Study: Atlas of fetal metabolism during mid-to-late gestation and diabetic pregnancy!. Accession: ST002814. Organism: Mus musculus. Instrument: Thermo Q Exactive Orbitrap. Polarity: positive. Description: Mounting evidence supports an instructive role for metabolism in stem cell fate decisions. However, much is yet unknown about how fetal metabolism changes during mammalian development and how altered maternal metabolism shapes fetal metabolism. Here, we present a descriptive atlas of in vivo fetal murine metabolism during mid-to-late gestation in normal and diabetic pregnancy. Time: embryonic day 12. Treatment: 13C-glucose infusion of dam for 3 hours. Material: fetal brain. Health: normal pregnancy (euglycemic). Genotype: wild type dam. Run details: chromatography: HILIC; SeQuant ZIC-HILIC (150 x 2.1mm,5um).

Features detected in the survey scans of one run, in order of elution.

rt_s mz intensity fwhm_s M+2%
816 146.1171 5.5e3 31 -
816 134.0445 5.4e3 279 -
816 309.1644 5.2e3 41 -
816 157.0855 5.1e3 49 -
820 189.0978 1.0e4 20 -
820 177.0542 7.0e3 296 -
820 621.5676 6.9e3 24 -
820 220.1769 4.8e3 14 -
823 139.1114 5.2e3 64 -
827 709.7882 5.3e3 32 -
830 469.0192 7.3e3 21 -
830 300.8429 7.2e3 24 -
830 278.8610 6.6e3 18 -
830 118.0819 5.5e3 144 -
830 201.1230 5.3e3 109 -
830 213.1319 5.1e3 74 -
830 259.9363 4.8e3 14 -
830 205.1178 4.7e3 28 -
834 274.9583 8.1e4 24 -
834 262.8872 7.2e4 24 -
834 279.9137 4.7e4 24 -
834 284.8691 3.9e4 32 -
834 306.8509 1.2e4 28 -
834 325.8955 1.1e4 21 -
834 342.2008 8.6e3 144 -
834 360.9050 8.0e3 24 -
834 366.9090 6.9e3 21 -
834 473.9744 6.4e3 21 -
834 344.9275 6.2e3 18 -
834 495.8467 5.7e3 18 -
834 320.9271 5.5e3 24 -
834 118.0905 4.7e3 21 -
837 84.0812 8.3e3 289 -
837 490.8913 5.4e3 21 -
837 268.1896 5.1e3 59 -
837 153.0906 4.6e3 74 -
841 118.1002 8.8e3 141 -
847 179.0100 5.1e3 60 -
847 104.0743 4.5e3 32 -
847 172.1691 4.5e3 70 -
851 142.0514 5.6e3 189 -
855 337.8977 1.3e5 28 -
855 354.9242 9.5e4 28 -
855 359.8796 3.4e4 28 -
855 342.8531 3.3e4 32 -
855 364.8350 2.9e4 28 -
855 400.8943 1.3e4 21 -
855 386.8165 9.7e3 28 -
855 405.8488 7.8e3 25 -
855 468.8566 5.1e3 14 -
855 153.1270 4.4e3 32 -
858 474.8698 4.3e3 14 -
858 104.0671 4.2e3 120 -
865 212.0590 6.2e4 25 -
865 180.0860 6.4e3 258 -
865 217.1788 5.9e3 272 -
865 118.0905 4.6e3 35 -
865 213.0147 4.3e3 53 -
865 76.0398 3.9e3 32 -
869 164.0664 1.9e5 438 -
869 261.1200 4.6e4 306 -
869 122.0062 4.5e4 308 -
869 137.9835 4.4e4 308 -
869 274.0559 2.4e4 274 -
869 163.0324 2.2e4 311 -
869 212.0748 1.4e4 63 -
869 221.0163 1.3e4 298 -
869 157.0281 1.1e4 451 -
869 197.0083 1.0e4 247 -
869 290.0335 1.0e4 298 -
869 212.0687 1.0e4 112 -
869 242.9986 1.0e4 197 -
869 239.9633 9.3e3 261 -
869 392.2858 8.3e3 285 -
869 335.1563 7.9e3 272 -
869 454.8677 7.4e3 264 -
869 142.1223 7.0e3 168 -
869 309.1645 6.9e3 67 -
869 211.1688 6.6e3 71 -
869 183.0975 6.5e3 134 -
869 140.9967 6.1e3 46 -
869 113.0710 5.9e3 125 -
869 203.0522 5.4e3 71 -
869 304.9356 5.3e3 172 -
869 331.0008 5.3e3 18 -
869 169.0855 5.3e3 71 -
869 271.2257 5.2e3 115 -
869 249.1953 5.2e3 91 -
869 136.0754 5.0e3 148 -
869 300.2006 4.6e3 88 -
869 421.3201 4.6e3 39 -
869 187.9444 4.6e3 17 -
869 166.0495 4.3e3 21 -
869 199.0141 4.2e3 46 -
869 245.0192 4.2e3 21 -
873 84.0448 3.9e3 74 -
873 116.0019 3.8e3 28 -
876 212.1382 2.0e4 38 -
876 150.0263 4.1e3 25 -
876 227.1380 3.9e3 31 -
